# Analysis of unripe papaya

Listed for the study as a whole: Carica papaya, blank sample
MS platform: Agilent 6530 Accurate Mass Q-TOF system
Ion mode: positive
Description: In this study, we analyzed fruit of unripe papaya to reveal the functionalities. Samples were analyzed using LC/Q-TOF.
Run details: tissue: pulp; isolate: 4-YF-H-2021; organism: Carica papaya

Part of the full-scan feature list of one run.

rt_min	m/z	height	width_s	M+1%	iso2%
37.37	628.379	1.4e3	2	-	-
37.38	452.317	1.3e3	1	-	-
37.38	684.573	2.0e3	4	-	-
37.38	460.359	1.4e3	9	-	-
37.38	656.544	1.2e3	6	-	-
37.39	399.233	1.4e3	9	-	-
37.39	427.371	2.9e3	6	-	-
37.41	616.456	1.3e3	12	-	-
37.42	712.591	1.5e3	1	-	-
37.42	230.245	1.3e3	14	-	-
37.42	417.356	1.3e3	8	-	-
37.44	882.636	1.8e3	59	-	-
37.44	726.615	2.4e3	48	-	-
37.44	130.050	2.1e3	48	-	-
37.44	628.373	1.6e3	19	-	-
37.44	867.666	1.3e3	43	50	-
37.44	403.233	1.3e3	5	-	-
37.44	712.598	1.7e3	28	-	-
37.45	698.584	2.0e3	44	-	-
37.46	172.096	2.5e3	31	-	-
37.46	291.194	1.3e3	7	-	-
37.46	656.531	1.3e3	6	-	-
37.47	449.330	1.3e3	14	38	-
37.47	193.147	1.2e3	4	-	-
37.48	427.371	2.9e3	12	-	-
37.48	433.327	2.0e3	20	-	-
37.48	683.630	1.9e3	21	-	-
37.48	114.090	1.5e3	3	-	-
37.48	727.617	1.3e3	4	-	-
37.48	699.586	1.2e3	16	-	-
37.49	392.285	2.6e3	46	-	-
37.50	684.573	1.9e3	9	50	-
37.50	117.091	1.2e3	25	-	-
37.52	179.069	1.8e3	11	-	-
37.54	432.191	1.6e3	7	28	-
37.54	572.435	1.2e3	8	-	-
37.56	866.662	2.2e3	49	-	-
37.57	516.418	1.2e3	7	-	-
37.58	489.395	1.2e3	1	-	-
37.59	786.595	1.3e3	40	-	-
